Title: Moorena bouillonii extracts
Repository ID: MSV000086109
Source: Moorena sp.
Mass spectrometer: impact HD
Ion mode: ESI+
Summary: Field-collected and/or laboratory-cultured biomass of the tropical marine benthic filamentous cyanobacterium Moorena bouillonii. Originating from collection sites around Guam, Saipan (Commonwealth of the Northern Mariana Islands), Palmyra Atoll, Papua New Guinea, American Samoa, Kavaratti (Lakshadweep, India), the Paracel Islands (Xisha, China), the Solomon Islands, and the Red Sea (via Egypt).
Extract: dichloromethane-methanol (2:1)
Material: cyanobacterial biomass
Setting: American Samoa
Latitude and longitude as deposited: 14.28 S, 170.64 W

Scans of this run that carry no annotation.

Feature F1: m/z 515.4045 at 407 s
(193.1013 1000); (194.1051 110); (235.0782 35); (237.0945 140); (515.4037 42)

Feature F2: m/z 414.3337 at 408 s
(72.0102 133); (95.0546 59); (100.0464 1000); (101.0497 59); (105.0417 45); (107.0582 35);
(109.0737 57); (119.0578 46); (121.0754 44); (123.0156 80); (134.0379 176); (135.0919 51);
(357.1833 33); (412.3290 82); (414.3344 44)

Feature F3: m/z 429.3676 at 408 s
(135.0553 44); (137.0713 52); (149.0734 121); (159.0947 31); (163.0905 187); (165.0695 1000);
(166.0733 116); (175.0911 46); (177.0708 190); (177.1065 31); (187.0921 33); (191.0876 180);
(201.1095 45); (205.1046 175); (206.1077 28); (219.1210 88); (233.1374 47); (429.3676 123)

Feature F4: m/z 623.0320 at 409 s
(289.9307 54); (331.9443 91); (351.9521 71); (353.9461 43); (393.9644 176); (413.9709 119);
(415.9665 106); (455.9822 147); (457.9802 48); (475.9897 170); (477.9854 315); (478.9861 35);
(540.0038 813); (541.0074 96); (558.0150 238); (559.0196 35); (623.0315 1000)

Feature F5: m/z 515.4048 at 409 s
(121.0367 35); (123.0141 24); (135.0904 23); (161.1123 31); (193.0614 29); (193.1011 1000);
(194.1055 95); (195.0783 41); (211.0783 24); (235.0785 441); (236.0833 54); (237.0917 95);
(251.0741 28); (251.1100 23); (299.0492 24); (513.3195 25); (513.4009 122); (515.3987 152)

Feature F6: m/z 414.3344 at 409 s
(72.0111 186); (100.0469 1000); (101.0505 45); (119.0573 49); (123.0532 27); (133.0755 20);
(134.0390 187); (135.0917 23); (145.0812 22); (161.1093 27); (175.0898 28); (197.0595 25);
(383.3250 45); (412.3288 32)

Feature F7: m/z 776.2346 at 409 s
(149.0232 88); (223.0476 272); (225.0265 113); (281.0385 88); (284.9984 237); (297.0712 88);
(299.0507 457); (300.0499 124); (301.0478 94); (341.0080 87); (355.0616 1000); (356.0618 348);
(357.0595 189); (359.0213 357); (360.0203 102); (371.0933 307); (372.0952 117); (429.0833 226)

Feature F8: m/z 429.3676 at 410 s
(135.0559 34); (137.0716 56); (149.0731 130); (163.0899 179); (165.0696 1000); (166.0731 105);
(173.0755 35); (173.1125 31); (175.0919 67); (177.0706 169); (177.1062 32); (187.0921 36);
(191.0878 176); (201.1092 37); (205.1043 153); (219.1222 84); (233.1370 37); (429.3662 124)

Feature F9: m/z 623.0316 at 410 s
(269.9242 37); (289.9312 47); (331.9460 89); (351.9522 66); (353.9473 39); (393.9638 158);
(413.9721 104); (415.9661 102); (455.9833 162); (457.9799 47); (475.9901 160); (477.9864 303);
(540.0051 792); (541.0052 84); (558.0151 241); (623.0323 1000)

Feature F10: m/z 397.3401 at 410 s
(95.0565 131); (97.0351 628); (109.0369 1000); (109.0734 96); (110.0402 111); (121.0750 108);
(123.0548 172); (123.0906 84); (134.0716 157); (135.0746 95); (147.0945 111); (149.1092 93);
(159.0951 91); (161.1088 88); (313.2411 98); (394.3405 649); (395.3436 759); (397.3382 429)

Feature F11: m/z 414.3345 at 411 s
(72.0108 166); (93.0407 32); (95.0547 37); (100.0466 1000); (101.0505 30); (107.0577 26);
(119.0601 46); (123.0940 20); (134.0391 149); (135.0404 25); (135.0949 23); (138.0297 28);
(175.0917 37); (383.3228 36); (414.3367 32)

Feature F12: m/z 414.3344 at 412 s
(72.0107 199); (95.0568 29); (100.0465 1000); (101.0506 85); (109.0727 47); (119.0599 47);
(121.0751 35); (133.0756 31); (134.0381 174); (138.0297 33); (149.0737 34); (149.1109 29);
(159.0944 42); (175.0920 63); (229.1413 28); (383.3233 92); (412.3457 29); (414.3350 46)

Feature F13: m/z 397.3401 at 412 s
(81.0367 64); (95.0558 71); (97.0353 328); (109.0369 475); (109.0735 80); (110.0411 60);
(116.0420 65); (121.0746 74); (123.0561 83); (123.0914 86); (134.0723 225); (135.0756 74);
(147.0951 64); (177.1060 95); (243.1055 67); (394.3400 699); (395.3431 1000); (397.3418 146)

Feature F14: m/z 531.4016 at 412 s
(104.9717 56); (191.0853 1000); (192.0888 120); (207.0134 23); (209.0980 152); (210.1006 29);
(225.0257 42); (237.0639 142); (253.0901 169); (311.0847 32); (529.4551 69)

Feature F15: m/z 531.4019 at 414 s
(104.9715 85); (191.0851 1000); (192.0887 114); (209.0982 153); (210.1038 22); (225.0272 47);
(237.0634 155); (239.0799 24); (253.0901 199); (254.0925 28); (311.0867 53); (529.4163 30);
(529.4520 52); (531.4036 68)

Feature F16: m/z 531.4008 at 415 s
(104.9733 64); (191.0853 1000); (192.0889 118); (209.0972 197); (210.1009 21); (223.0465 22);
(225.0264 68); (237.0630 175); (238.0635 36); (239.0812 26); (241.0232 23); (253.0902 194);
(254.0919 26); (311.0879 44); (529.4563 36); (531.4009 55)

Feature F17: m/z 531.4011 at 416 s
(104.9721 67); (191.0853 1000); (192.0885 102); (209.0966 169); (225.0253 60); (237.0645 209);
(238.0673 36); (239.0776 28); (241.0212 23); (253.0909 164); (254.0946 22); (311.0862 51);
(529.4517 23); (531.4026 65)

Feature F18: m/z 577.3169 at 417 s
(109.0755 16); (224.1478 16); (237.0635 84); (435.2523 25); (447.2129 21); (461.2279 71);
(462.2301 19); (507.2735 57); (508.2744 26); (517.2562 17); (534.2583 55); (535.2690 680);
(536.2704 230); (537.2759 54); (549.3209 27); (575.4054 20); (575.4504 20); (577.3159 1000)

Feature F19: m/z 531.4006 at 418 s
(191.0854 1000); (192.0890 113); (209.0972 114); (225.0268 54); (237.0640 150); (238.0638 21);
(239.0751 21); (253.0901 168); (311.0867 41); (531.4006 47)

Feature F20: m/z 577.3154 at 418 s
(109.0731 24); (237.0640 72); (435.2473 30); (447.2131 26); (461.2294 61); (462.2295 23);
(506.2231 20); (507.2734 91); (508.2775 23); (534.2589 46); (535.2689 726); (536.2714 250);
(537.2758 37); (549.3189 32); (574.4653 40); (575.4169 23); (575.4579 38); (577.3153 1000)

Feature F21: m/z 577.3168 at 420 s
(109.0729 19); (224.1473 20); (323.1869 22); (435.2502 30); (447.2144 27); (461.2304 67);
(507.2727 79); (508.2788 29); (517.2587 24); (534.2595 44); (535.2690 705); (536.2720 271);
(537.2758 52); (549.3194 24); (574.4581 35); (575.3051 23); (575.4572 30); (577.3170 1000)

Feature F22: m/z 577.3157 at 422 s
(109.0739 39); (224.1487 15); (447.2146 33); (461.2308 46); (462.2333 28); (506.2256 16);
(507.2746 74); (508.2779 23); (533.2498 17); (534.2607 45); (535.2676 625); (536.2708 221);
(537.2723 40); (549.3252 26); (574.4624 34); (575.3768 18); (575.4617 35); (577.3162 1000)

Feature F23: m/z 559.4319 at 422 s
(105.0425 20); (107.0574 20); (135.0920 29); (205.1022 1000); (206.1067 126); (237.1302 43);
(281.1224 48); (556.5783 21); (557.4226 31); (557.4865 42); (559.4344 135)

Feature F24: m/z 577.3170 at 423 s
(95.0563 17); (109.0744 22); (121.0743 18); (435.2529 15); (447.2173 31); (461.2281 43);
(462.2308 23); (507.2759 68); (508.2758 25); (517.2559 20); (534.2609 42); (535.2695 618);
(536.2729 264); (537.2751 43); (549.3154 23); (574.4665 26); (575.4645 30); (577.3162 1000)

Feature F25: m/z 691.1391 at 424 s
(223.0471 72); (224.0493 32); (225.0292 42); (281.0342 21); (283.0371 25); (284.9978 29);
(286.9938 21); (299.0509 85); (300.0511 32); (301.0493 62); (355.0609 61); (356.0621 57);
(357.0598 108); (358.0587 23); (359.0194 23); (431.0812 23); (688.6242 27); (691.1385 1000)

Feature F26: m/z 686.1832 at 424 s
(223.0469 742); (224.0500 168); (225.0273 406); (226.0291 109); (281.0384 225); (284.9965 244);
(285.9958 85); (297.0718 170); (299.0511 905); (300.0491 222); (301.0495 111); (355.0612 1000);
(356.0612 360); (357.0587 234); (359.0188 168); (371.0937 202); (429.0836 190); (683.5396 75)

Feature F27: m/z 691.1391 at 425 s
(223.0474 77); (224.0493 27); (225.0292 37); (225.0421 34); (281.0398 25); (284.9966 24);
(297.0709 20); (299.0519 46); (300.0514 41); (301.0482 42); (355.0611 60); (356.0605 52);
(357.0585 95); (358.0634 29); (361.0199 20); (416.2164 18); (688.6393 22); (691.1389 1000)

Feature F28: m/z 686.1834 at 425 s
(207.0150 87); (223.0476 693); (224.0486 116); (225.0271 365); (281.0375 225); (284.9983 243);
(297.0701 131); (299.0495 833); (300.0502 216); (301.0503 113); (355.0622 1000); (356.0625 319);
(357.0591 201); (359.0217 191); (371.0946 196); (429.0844 172); (430.0830 74); (683.5358 94)

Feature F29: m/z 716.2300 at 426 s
(223.0468 189); (237.0639 774); (238.0647 157); (281.0404 100); (284.9983 247); (299.0505 417);
(300.0519 145); (341.0093 170); (355.0612 1000); (356.0619 392); (357.0584 180); (359.0206 451);
(360.0211 172); (361.0176 102); (371.0931 186); (372.0947 105); (429.0834 312); (430.0839 160)

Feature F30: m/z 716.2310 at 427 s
(223.0464 186); (225.0282 152); (237.0638 836); (238.0654 160); (281.0381 119); (284.9977 267);
(299.0505 400); (300.0506 113); (341.0083 153); (355.0616 1000); (356.0621 357); (357.0602 183);
(359.0211 553); (360.0203 180); (361.0196 107); (371.0941 254); (429.0848 292); (430.0826 113)

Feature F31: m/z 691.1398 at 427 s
(174.0672 85); (223.0453 104); (225.0440 84); (284.9985 146); (300.0508 94); (301.0483 151);
(322.2045 172); (353.2255 142); (356.0626 75); (357.0584 118); (415.2088 181); (416.2149 288);
(687.5583 76); (688.5156 109); (688.6360 333); (689.5099 184); (689.5703 80); (691.1392 1000)

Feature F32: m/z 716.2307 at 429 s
(223.0462 222); (225.0281 120); (237.0638 917); (238.0656 132); (281.0373 104); (284.9975 316);
(299.0502 440); (300.0511 118); (341.0092 190); (355.0603 1000); (356.0628 356); (357.0611 211);
(359.0205 583); (360.0208 192); (361.0190 125); (371.0934 270); (429.0832 304); (430.0833 135)

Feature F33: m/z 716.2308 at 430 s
(223.0486 272); (225.0274 169); (237.0635 937); (238.0663 233); (281.0361 170); (284.9992 331);
(299.0511 550); (341.0091 181); (355.0613 1000); (356.0608 336); (357.0603 258); (359.0204 788);
(360.0224 315); (361.0216 155); (371.0932 145); (429.0846 360); (497.2745 170); (713.5590 165)

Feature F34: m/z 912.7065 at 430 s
(156.1178 12); (210.1325 33); (224.1486 14); (262.1298 77); (299.0514 16); (355.0639 12);
(362.1866 16); (376.2015 15); (479.2809 13); (489.2950 32); (558.4540 17); (577.3127 15);
(616.3968 60); (617.3981 25); (658.5068 19); (785.5983 27); (910.6964 25); (912.7055 1000)

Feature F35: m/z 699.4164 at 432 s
(123.0157 14); (137.0320 9); (219.1600 10); (237.0936 10); (299.0551 11); (311.2850 16);
(355.0632 12); (359.0256 11); (374.2565 9); (535.2669 11); (641.5417 13); (696.5359 11);
(696.6516 11); (697.3346 16); (697.4626 11); (697.5371 13); (697.6470 10); (699.4169 1000)

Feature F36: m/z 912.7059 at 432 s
(210.1308 27); (262.1278 80); (281.1131 11); (325.2060 11); (352.1641 18); (362.1841 17);
(376.2022 23); (489.2896 25); (558.4442 16); (616.3953 46); (617.3865 13); (658.5031 27);
(785.6033 20); (910.6777 15); (912.7043 1000)

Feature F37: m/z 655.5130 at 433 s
(163.0509 72); (177.0678 828); (178.0706 94); (207.0813 1000); (208.0833 100); (283.1400 454);
(284.1404 71); (374.2582 53); (453.3634 84); (483.3773 80); (485.3961 78); (515.4046 224);
(516.4089 96); (547.4288 118); (591.4575 58); (623.4855 414); (624.4890 203); (655.5067 109)

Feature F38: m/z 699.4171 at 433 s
(121.0771 24); (135.0924 20); (159.0981 21); (167.0318 16); (177.0706 36); (181.0625 21);
(311.2827 40); (355.0592 30); (359.0186 27); (374.2613 33); (641.5546 16); (671.3812 34);
(683.5322 23); (696.6468 16); (697.3139 18); (697.5693 36); (697.6443 17); (699.4177 1000)

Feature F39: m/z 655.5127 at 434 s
(163.0512 82); (177.0681 817); (178.0707 53); (207.0815 1000); (208.0832 65); (253.1260 104);
(283.1382 352); (284.1436 57); (374.2574 53); (453.3637 83); (483.3810 63); (485.3955 62);
(515.4059 171); (516.4075 70); (547.4321 151); (623.4868 377); (624.4902 136); (655.5183 129)

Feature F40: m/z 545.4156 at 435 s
(191.0852 1000); (192.0893 105); (195.0827 23); (209.0614 27); (209.0980 34); (223.1144 26);
(249.0983 52); (267.1079 92); (291.1879 21); (543.4321 56); (543.4774 52); (545.4155 380)

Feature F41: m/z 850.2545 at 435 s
(223.0480 223); (281.0385 79); (284.9980 148); (297.0706 88); (299.0503 389); (300.0514 99);
(341.0064 113); (355.0612 1000); (356.0620 376); (357.0609 186); (359.0205 361); (360.0217 125);
(371.0946 359); (372.0929 130); (429.0837 297); (430.0841 100); (431.0816 76); (445.1140 109)

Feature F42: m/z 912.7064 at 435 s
(156.1151 11); (210.1337 45); (224.1476 22); (262.1285 86); (362.1842 29); (363.1938 13);
(376.2020 19); (489.2927 50); (490.3013 19); (616.4002 37); (658.5107 18); (855.2142 25);
(856.2216 26); (910.6997 16); (912.7057 1000)

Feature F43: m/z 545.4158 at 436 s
(116.0261 27); (191.0852 1000); (192.0885 104); (223.1148 24); (267.1080 60); (542.4011 26);
(543.4387 42); (543.4783 22); (545.4167 162)

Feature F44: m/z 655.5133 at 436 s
(163.0522 106); (177.0681 789); (178.0695 54); (207.0820 1000); (208.0834 146); (253.1264 61);
(283.1381 373); (453.3681 54); (483.3809 60); (485.3910 77); (515.4032 221); (516.4078 65);
(547.4254 106); (548.4263 48); (613.1789 52); (623.4839 393); (624.4904 168); (655.5093 233)

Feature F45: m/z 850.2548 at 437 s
(223.0476 235); (281.0391 116); (284.9977 214); (297.0700 119); (299.0508 406); (300.0520 115);
(341.0102 103); (355.0622 1000); (356.0627 375); (357.0591 222); (359.0204 374); (360.0217 121);
(371.0937 435); (372.0969 141); (373.0816 93); (429.0834 227); (430.0824 106); (445.1135 109)

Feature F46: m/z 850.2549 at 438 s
(223.0468 181); (225.0268 79); (281.0411 81); (284.9982 194); (297.0675 72); (299.0514 338);
(300.0504 87); (341.0042 104); (355.0614 1000); (356.0619 342); (357.0604 175); (359.0188 328);
(360.0204 121); (371.0925 272); (372.0941 81); (373.0829 102); (429.0839 247); (430.0846 111)

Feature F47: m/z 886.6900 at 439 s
(210.1317 184); (211.1354 15); (224.1519 20); (248.1087 15); (262.1299 88); (263.1299 14);
(312.1669 19); (376.1978 30); (489.2937 46); (490.2936 18); (591.2620 34); (604.4622 15);
(616.3944 54); (617.3965 38); (646.5015 37); (759.5867 31); (760.5875 21); (886.6890 1000)

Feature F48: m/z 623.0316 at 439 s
(289.9309 69); (331.9441 81); (351.9517 76); (353.9466 42); (393.9639 180); (413.9712 112);
(415.9667 110); (455.9834 148); (457.9800 50); (475.9905 184); (477.9862 301); (540.0041 840);
(541.0060 89); (558.0146 261); (623.0317 1000)

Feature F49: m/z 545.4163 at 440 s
(191.0855 1000); (192.0887 105); (209.0979 20); (223.1133 23); (267.1065 43); (545.4163 106)

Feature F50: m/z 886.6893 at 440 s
(210.1314 183); (224.1491 21); (248.1105 16); (262.1268 77); (376.2018 43); (489.2860 49);
(491.3693 16); (591.2598 38); (604.4561 20); (610.2740 17); (616.3936 50); (617.3908 27);
(646.5065 41); (647.5056 28); (731.5494 18); (759.5909 16); (884.6823 26); (886.6895 1000)

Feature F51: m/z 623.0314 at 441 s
(289.9318 57); (290.9148 45); (329.9490 49); (331.9439 111); (351.9510 86); (353.9469 58);
(393.9638 238); (413.9714 138); (415.9662 118); (455.9834 172); (457.9785 69); (475.9907 217);
(477.9852 376); (478.9840 48); (540.0035 933); (541.0054 113); (558.0148 285); (623.0311 1000)

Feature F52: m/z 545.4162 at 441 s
(123.0154 37); (191.0851 1000); (192.0888 136); (193.0918 23); (209.0623 29); (209.0955 22);
(219.1578 24); (223.1104 43); (266.1075 22); (267.1084 60); (542.3984 51); (542.4880 34);
(543.3531 27); (543.4357 71); (543.4785 46); (545.4148 148)

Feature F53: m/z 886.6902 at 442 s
(210.1311 111); (211.1323 17); (224.1483 16); (262.1299 73); (376.2033 31); (489.2969 49);
(531.2299 17); (532.4474 17); (533.4366 13); (591.2554 27); (592.2617 29); (609.2656 13);
(616.3968 51); (617.3919 13); (646.5073 34); (759.5863 31); (760.5899 17); (886.6887 1000)

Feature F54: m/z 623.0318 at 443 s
(269.9247 43); (287.9354 38); (289.9320 44); (290.9160 40); (331.9449 96); (351.9521 73);
(373.9581 41); (393.9641 189); (413.9718 112); (415.9674 115); (455.9839 178); (457.9797 52);
(475.9895 193); (477.9857 327); (540.0040 777); (541.0078 105); (558.0162 273); (623.0314 1000)

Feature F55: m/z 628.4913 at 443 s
(98.0303 38); (116.0437 151); (374.2589 1000); (375.2621 269); (376.2626 32); (625.5019 29);
(628.4936 119)

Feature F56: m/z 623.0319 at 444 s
(289.9309 62); (290.9159 39); (291.9279 39); (331.9445 95); (351.9504 72); (374.2604 42);
(393.9639 206); (413.9713 120); (415.9671 134); (455.9828 172); (457.9785 45); (475.9895 194);
(477.9856 347); (478.9818 41); (540.0045 877); (541.0078 92); (558.0151 274); (623.0321 1000)

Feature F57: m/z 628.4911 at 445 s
(98.0308 38); (116.0437 148); (374.2592 1000); (375.2625 240); (376.2668 35); (628.4919 97)

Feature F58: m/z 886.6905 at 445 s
(181.0649 18); (210.1309 41); (224.1472 20); (262.1288 55); (312.1673 24); (376.1999 46);
(377.2986 15); (489.2818 30); (591.2616 41); (608.2620 16); (609.2683 28); (616.3998 43);
(617.3974 21); (632.3970 17); (646.5010 22); (759.5865 20); (884.6722 33); (886.6890 1000)

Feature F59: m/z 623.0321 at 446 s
(116.0433 51); (289.9315 56); (290.9154 41); (331.9447 98); (333.9397 36); (351.9517 63);
(374.2592 77); (393.9644 164); (413.9705 107); (415.9655 115); (455.9824 149); (457.9785 49);
(475.9907 184); (477.9856 294); (540.0045 801); (541.0048 86); (558.0154 269); (623.0322 1000)

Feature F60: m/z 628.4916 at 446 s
(98.0307 33); (116.0435 135); (138.0283 27); (374.2590 1000); (375.2623 257); (376.2641 35);
(628.4907 117)

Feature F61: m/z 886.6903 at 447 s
(210.1316 52); (250.1232 17); (262.1261 67); (362.1807 26); (376.2048 25); (489.2902 59);
(490.3059 19); (591.2574 58); (592.2602 23); (609.2748 25); (610.2734 17); (616.3988 48);
(646.5081 43); (731.5471 17); (759.5876 26); (760.5956 29); (870.5764 16); (886.6906 1000)

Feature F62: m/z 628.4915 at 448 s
(98.0302 31); (116.0439 171); (374.2590 1000); (375.2619 233); (376.2657 24); (628.4913 120)

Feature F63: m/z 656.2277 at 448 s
(163.0467 45); (181.0512 40); (237.0639 1000); (238.0653 218); (239.0631 101); (311.0870 52);
(312.0844 20); (654.6526 65)

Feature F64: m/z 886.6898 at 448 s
(197.0634 23); (210.1308 70); (224.1477 18); (262.1281 95); (376.2001 48); (377.2007 20);
(489.2805 22); (532.4280 19); (591.2526 78); (592.2595 25); (609.2644 27); (610.2666 22);
(616.3965 48); (633.4797 18); (646.4962 28); (760.5912 23); (869.5827 20); (886.6874 1000)

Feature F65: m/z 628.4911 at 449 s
(98.0299 47); (116.0440 158); (119.0579 50); (121.0724 35); (137.1063 50); (237.0622 57);
(239.0832 37); (284.9958 53); (355.0586 165); (356.0643 36); (374.2588 1000); (375.2630 183);
(625.0342 63); (625.2969 34); (625.4951 126); (626.2996 34); (626.5082 48); (626.6401 39)

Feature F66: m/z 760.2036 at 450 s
(223.0477 577); (224.0483 119); (225.0274 181); (281.0402 154); (284.9979 285); (297.0695 103);
(299.0501 727); (300.0495 160); (301.0485 91); (355.0618 1000); (356.0619 378); (357.0589 234);
(359.0209 169); (371.0927 326); (372.0951 126); (373.0838 89); (429.0851 200); (430.0827 111)

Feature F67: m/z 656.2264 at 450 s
(163.0483 57); (177.0683 40); (181.0524 31); (209.0970 30); (237.0638 1000); (238.0639 222);
(239.0624 122); (253.1227 24); (311.0883 83); (374.2598 32); (653.5193 25); (654.6555 134)

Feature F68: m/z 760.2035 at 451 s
(223.0472 574); (224.0478 148); (225.0266 313); (281.0377 186); (284.9975 270); (297.0716 135);
(299.0501 703); (300.0523 165); (301.0495 91); (355.0612 1000); (356.0610 337); (357.0597 223);
(359.0199 196); (360.0237 65); (371.0933 369); (372.0935 101); (373.0859 72); (429.0828 204)

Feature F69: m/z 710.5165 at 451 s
(122.0321 109); (177.0674 46); (193.0975 22); (269.1753 238); (270.1787 53); (336.2222 38);
(355.0586 34); (368.2474 85); (394.3313 25); (432.2120 1000); (433.2161 322); (434.2143 74);
(663.4502 22); (707.5345 46); (708.5607 24); (710.5171 221)

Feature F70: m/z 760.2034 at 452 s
(223.0474 618); (224.0486 131); (225.0271 260); (281.0398 203); (284.9978 233); (297.0698 128);
(299.0509 778); (300.0511 167); (301.0465 88); (355.0619 1000); (356.0623 356); (357.0596 226);
(359.0204 213); (371.0928 311); (372.0942 149); (373.0850 93); (429.0826 203); (430.0853 93)

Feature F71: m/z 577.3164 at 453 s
(224.1490 30); (435.2483 19); (447.2177 25); (448.2185 16); (461.2265 16); (507.2745 68);
(508.2769 29); (517.2545 16); (533.2559 15); (534.2615 32); (535.2687 590); (536.2720 239);
(537.2714 66); (549.3212 24); (574.4603 22); (575.4050 18); (575.4614 79); (577.3156 1000)

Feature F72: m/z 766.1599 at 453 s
(223.0475 135); (225.0287 46); (281.0366 46); (284.9995 64); (286.9931 57); (299.0500 139);
(300.0535 143); (301.0490 142); (302.0513 70); (355.0620 94); (356.0605 163); (357.0598 208);
(358.0603 126); (371.0924 60); (372.0926 51); (373.0904 63); (431.0794 61); (766.1587 1000)

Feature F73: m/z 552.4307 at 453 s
(107.0569 70); (119.0585 127); (123.0908 63); (133.0767 118); (135.0917 62); (145.0776 125);
(147.0928 70); (159.0956 86); (171.0962 62); (175.1285 68); (197.1143 75); (209.1157 89);
(211.1312 66); (223.1303 71); (460.3641 135); (549.4467 317); (550.4503 161); (550.6276 1000)

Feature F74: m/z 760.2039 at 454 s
(223.0478 542); (224.0482 109); (225.0269 214); (281.0383 205); (284.9978 213); (297.0705 133);
(299.0508 651); (300.0512 148); (301.0488 94); (355.0613 1000); (356.0621 286); (357.0601 180);
(359.0201 214); (371.0927 257); (372.0940 94); (373.0860 73); (429.0815 154); (430.0880 63)
